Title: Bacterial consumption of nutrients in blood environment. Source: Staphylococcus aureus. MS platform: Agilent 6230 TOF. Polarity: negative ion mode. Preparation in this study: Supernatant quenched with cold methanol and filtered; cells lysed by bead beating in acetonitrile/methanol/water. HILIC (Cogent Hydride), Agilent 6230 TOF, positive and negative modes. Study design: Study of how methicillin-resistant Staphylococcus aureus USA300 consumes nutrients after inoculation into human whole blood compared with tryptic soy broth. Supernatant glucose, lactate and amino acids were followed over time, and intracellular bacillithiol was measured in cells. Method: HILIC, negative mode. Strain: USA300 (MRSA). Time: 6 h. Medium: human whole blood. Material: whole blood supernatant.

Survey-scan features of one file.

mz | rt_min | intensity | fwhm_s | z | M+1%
130.957 | 0.44 | 4.2e4 | 23 | - | -
399.948 | 0.72 | 5.1e4 | 7 | 1 | 35
887.491 | 0.72 | 3.6e4 | 15 | 1 | 70
203.000 | 0.74 | 4.6e5 | 13 | 1 | 10
452.059 | 0.74 | 1.9e5 | 7 | 1 | 29
362.966 | 0.74 | 1.3e5 | 15 | 1 | 20
204.984 | 0.74 | 1.0e5 | 12 | 1 | 8
647.339 | 0.74 | 8.6e4 | 14 | - | -
520.166 | 0.74 | 6.8e4 | 12 | 1 | 46
307.049 | 0.74 | 6.7e4 | 15 | - | -
215.003 | 0.74 | 4.0e4 | 11 | - | -
187.005 | 0.75 | 1.4e7 | 13 | 1 | 10
172.990 | 0.75 | 1.2e6 | 11 | 1 | 8
1108.008 | 0.75 | 4.4e5 | 14 | 1 | 28
397.002 | 0.75 | 2.0e5 | 12 | 1 | 19
245.047 | 0.75 | 1.7e5 | 9 | - | -
506.164 | 0.75 | 1.3e5 | 13 | 1 | 28
392.046 | 0.75 | 1.2e5 | 11 | 1 | 18
199.005 | 0.75 | 1.0e5 | 12 | 1 | 11
244.906 | 0.75 | 9.8e4 | 12 | 1 | 13
220.942 | 0.75 | 7.7e4 | 11 | - | -
213.014 | 0.75 | 6.1e4 | 9 | - | -
222.940 | 0.75 | 4.9e4 | 12 | - | -
412.979 | 0.75 | 4.4e4 | 12 | 1 | 21
1093.992 | 0.75 | 3.9e4 | 14 | 1 | 31
107.049 | 0.75 | 3.9e4 | 13 | - | -
382.988 | 0.75 | 3.6e4 | 13 | 1 | 19
212.001 | 0.77 | 3.5e5 | 7 | - | -
230.012 | 0.77 | 1.3e5 | 8 | - | -
369.171 | 0.77 | 7.4e4 | 12 | 1 | 20
367.157 | 0.77 | 5.6e4 | 12 | 1 | 25
421.999 | 0.77 | 4.7e4 | 13 | - | -
455.246 | 0.77 | 4.1e4 | 11 | 1 | 25
273.006 | 0.77 | 4.0e4 | 15 | - | -
512.267 | 0.79 | 8.3e4 | 13 | 1 | 31
510.252 | 0.79 | 3.7e4 | 13 | - | -
217.010 | 0.80 | 5.1e4 | 6 | - | -
244.958 | 0.82 | 4.9e4 | 12 | - | -
178.841 | 0.84 | 1.5e5 | 8 | 1 | 12
375.020 | 0.84 | 1.3e5 | 11 | 1 | 20
498.005 | 0.84 | 6.3e4 | 9 | - | -
496.009 | 0.84 | 5.2e4 | 9 | 1 | 30
498.096 | 0.84 | 3.9e4 | 11 | - | -
266.962 | 0.84 | 3.6e4 | 11 | - | -
243.754 | 0.85 | 5.9e4 | 22 | - | -
400.018 | 0.85 | 3.7e4 | 5 | - | -
504.172 | 0.87 | 5.8e5 | 14 | 1 | 28
648.343 | 0.87 | 3.9e4 | 14 | 1 | 40
490.156 | 0.89 | 1.6e5 | 14 | 1 | 26
529.167 | 0.89 | 4.2e4 | 13 | 1 | 30
398.081 | 0.90 | 1.5e5 | 10 | 1 | 22
396.083 | 0.90 | 1.5e5 | 10 | - | -
485.281 | 0.90 | 4.2e4 | 7 | - | -
290.911 | 0.90 | 3.5e4 | 11 | - | -
999.919 | 0.92 | 5.6e4 | 19 | 1 | 26
982.989 | 0.95 | 1.5e5 | 15 | 1 | 24
593.474 | 0.97 | 3.2e5 | 10 | 1 | 40
159.970 | 0.97 | 1.1e5 | 11 | - | -
671.386 | 0.97 | 9.2e4 | 9 | 1 | 41
153.017 | 0.97 | 8.6e4 | 7 | - | -
573.447 | 0.97 | 8.3e4 | 10 | - | -
653.386 | 0.97 | 7.2e4 | 9 | 1 | 42
629.444 | 0.97 | 5.2e4 | 11 | - | -
589.442 | 0.97 | 4.0e4 | 10 | 1 | 43
209.807 | 0.97 | 3.5e4 | 5 | - | -
675.412 | 0.99 | 3.9e5 | 10 | 1 | 39
595.491 | 0.99 | 3.6e5 | 10 | 1 | 41
619.351 | 0.99 | 2.6e5 | 9 | 1 | 33
673.400 | 0.99 | 2.5e5 | 9 | 1 | 40
539.428 | 0.99 | 2.1e5 | 10 | 1 | 36
547.291 | 0.99 | 1.8e5 | 9 | 1 | 31
545.279 | 0.99 | 1.7e5 | 8 | 1 | 33
537.412 | 0.99 | 1.7e5 | 10 | 1 | 36
617.340 | 0.99 | 1.5e5 | 8 | 1 | 35
527.266 | 0.99 | 1.4e5 | 9 | 1 | 45
529.276 | 0.99 | 1.2e5 | 8 | 1 | 32
591.457 | 0.99 | 1.2e5 | 9 | 1 | 41
655.387 | 0.99 | 1.2e5 | 11 | 1 | 42
657.398 | 0.99 | 1.2e5 | 10 | 1 | 39
543.270 | 0.99 | 1.1e5 | 8 | 1 | 35
575.459 | 0.99 | 1.1e5 | 9 | - | -
549.300 | 0.99 | 1.1e5 | 8 | - | -
503.339 | 0.99 | 1.0e5 | 11 | 1 | 31
563.289 | 0.99 | 1.0e5 | 8 | 1 | 30
573.307 | 0.99 | 1.0e5 | 9 | 1 | 34
465.352 | 0.99 | 9.5e4 | 8 | 1 | 32
599.324 | 0.99 | 9.3e4 | 9 | - | -
256.876 | 0.99 | 9.1e4 | 9 | - | -
601.338 | 0.99 | 9.1e4 | 9 | 1 | 40
463.340 | 0.99 | 9.1e4 | 8 | 1 | 30
575.320 | 0.99 | 8.8e4 | 9 | 1 | 36
254.879 | 0.99 | 8.8e4 | 9 | - | -
525.256 | 0.99 | 8.6e4 | 8 | 1 | 34
571.300 | 0.99 | 8.4e4 | 9 | 1 | 34
591.322 | 0.99 | 8.3e4 | 8 | 1 | 36
637.381 | 0.99 | 8.1e4 | 10 | 1 | 39
447.342 | 0.99 | 8.1e4 | 10 | 1 | 30
631.435 | 0.99 | 7.7e4 | 7 | - | -
647.383 | 0.99 | 7.6e4 | 8 | 1 | 37
519.268 | 0.99 | 7.5e4 | 6 | - | -
527.341 | 0.99 | 7.4e4 | 10 | 1 | 43
567.457 | 0.99 | 7.4e4 | 10 | 1 | 41
577.478 | 0.99 | 7.4e4 | 11 | 1 | 36
565.298 | 0.99 | 7.4e4 | 8 | 1 | 31
597.319 | 0.99 | 7.3e4 | 9 | - | -
529.354 | 0.99 | 7.2e4 | 10 | 1 | 39
531.285 | 0.99 | 7.2e4 | 9 | 1 | 34
659.409 | 0.99 | 7.2e4 | 10 | 1 | 37
557.436 | 0.99 | 7.2e4 | 9 | - | -
499.319 | 0.99 | 7.1e4 | 10 | - | -
519.394 | 0.99 | 7.0e4 | 7 | 1 | 36
467.366 | 0.99 | 6.9e4 | 10 | 1 | 33
649.392 | 0.99 | 6.8e4 | 10 | 1 | 40
461.334 | 0.99 | 6.7e4 | 11 | - | -
541.260 | 0.99 | 6.6e4 | 8 | 1 | 33
603.349 | 0.99 | 6.5e4 | 8 | - | -
445.327 | 0.99 | 6.5e4 | 8 | - | -
254.980 | 0.99 | 6.4e4 | 19 | - | -
505.317 | 0.99 | 6.4e4 | 9 | - | -
517.382 | 0.99 | 6.4e4 | 11 | 1 | 37
531.369 | 0.99 | 6.1e4 | 9 | - | -
509.364 | 0.99 | 6.1e4 | 7 | - | -
535.392 | 0.99 | 6.0e4 | 8 | - | -
521.295 | 0.99 | 5.9e4 | 4 | - | -
589.307 | 0.99 | 5.8e4 | 9 | 1 | 38
521.410 | 0.99 | 5.7e4 | 7 | - | -
573.376 | 0.99 | 5.7e4 | 8 | - | -
401.239 | 0.99 | 5.4e4 | 8 | - | -
471.206 | 0.99 | 5.4e4 | 8 | - | -
629.369 | 0.99 | 5.3e4 | 10 | - | -
495.310 | 0.99 | 5.2e4 | 9 | 1 | 35
577.328 | 0.99 | 5.1e4 | 10 | 1 | 37
555.384 | 0.99 | 5.1e4 | 10 | 1 | 40
539.265 | 0.99 | 5.1e4 | 9 | 1 | 33
473.210 | 0.99 | 5.1e4 | 7 | - | -
427.259 | 0.99 | 5.1e4 | 9 | - | -
615.329 | 0.99 | 5.0e4 | 9 | - | -
337.234 | 0.99 | 4.9e4 | 8 | - | -
569.288 | 0.99 | 4.7e4 | 9 | - | -
533.376 | 0.99 | 4.4e4 | 8 | 1 | 37
445.190 | 0.99 | 4.4e4 | 6 | - | -
555.290 | 0.99 | 4.3e4 | 8 | 1 | 37
535.271 | 0.99 | 4.3e4 | 8 | - | -
475.321 | 0.99 | 4.3e4 | 6 | - | -
515.264 | 0.99 | 4.2e4 | 6 | - | -
549.444 | 0.99 | 4.2e4 | 10 | - | -
237.983 | 0.99 | 4.1e4 | 17 | - | -
497.316 | 0.99 | 3.9e4 | 10 | - | -
645.373 | 0.99 | 3.9e4 | 8 | 1 | 39
495.395 | 0.99 | 3.9e4 | 10 | - | -
651.405 | 0.99 | 3.9e4 | 9 | - | -
627.355 | 0.99 | 3.7e4 | 9 | 1 | 42
635.377 | 0.99 | 3.7e4 | 10 | 1 | 42
537.277 | 0.99 | 3.7e4 | 8 | - | -
553.285 | 0.99 | 3.7e4 | 8 | - | -
238.884 | 0.99 | 3.6e4 | 9 | - | -
550.297 | 0.99 | 3.6e4 | 8 | - | -
559.393 | 0.99 | 3.6e4 | 8 | - | -
439.339 | 0.99 | 3.5e4 | 9 | - | -
617.460 | 0.99 | 3.5e4 | 10 | 1 | 44
212.927 | 0.99 | 3.4e4 | 11 | - | -
577.392 | 0.99 | 3.4e4 | 7 | - | -
459.322 | 0.99 | 3.4e4 | 5 | - | -
200.958 | 0.99 | 3.4e4 | 5 | - | -
80.916 | 1.00 | 9.4e5 | 21 | - | -
78.918 | 1.00 | 9.3e5 | 21 | - | -
161.985 | 1.00 | 5.4e5 | 8 | 1 | 7
124.923 | 1.00 | 2.3e5 | 20 | - | -
126.921 | 1.00 | 2.3e5 | 20 | - | -
355.203 | 1.00 | 1.9e5 | 8 | - | -
289.993 | 1.00 | 1.4e5 | 6 | - | -
277.142 | 1.00 | 1.2e5 | 4 | - | -
399.153 | 1.00 | 1.2e5 | 4 | - | -
401.152 | 1.00 | 1.2e5 | 4 | - | -
291.992 | 1.00 | 7.2e4 | 8 | - | -
287.995 | 1.00 | 7.2e4 | 8 | - | -
561.280 | 1.00 | 6.8e4 | 8 | - | -
307.201 | 1.00 | 6.7e4 | 9 | - | -
246.043 | 1.00 | 6.6e4 | 8 | - | -
206.787 | 1.00 | 4.8e4 | 11 | - | -
244.046 | 1.00 | 4.5e4 | 4 | - | -
587.300 | 1.00 | 4.1e4 | 6 | - | -
641.390 | 1.00 | 4.0e4 | 7 | - | -
335.230 | 1.00 | 3.9e4 | 8 | - | -
373.101 | 1.02 | 4.4e5 | 6 | 1 | 19
176.900 | 1.02 | 1.9e5 | 10 | - | -
178.898 | 1.02 | 1.9e5 | 11 | - | -
172.841 | 1.02 | 8.8e4 | 17 | - | -
239.758 | 1.02 | 4.4e4 | 23 | - | -
329.151 | 1.04 | 6.5e5 | 9 | 1 | 21
275.036 | 1.04 | 1.3e5 | 8 | 1 | 31
174.838 | 1.04 | 8.7e4 | 17 | - | -
293.173 | 1.04 | 8.2e4 | 7 | - | -
241.756 | 1.04 | 7.8e4 | 23 | - | -
269.136 | 1.04 | 6.8e4 | 8 | - | -
224.762 | 1.04 | 6.4e4 | 20 | - | -
129.050 | 1.05 | 3.3e5 | 8 | 1 | 7
183.041 | 1.05 | 1.1e5 | 5 | - | -
163.038 | 1.05 | 1.1e5 | 14 | - | -
222.764 | 1.05 | 8.7e4 | 20 | - | -
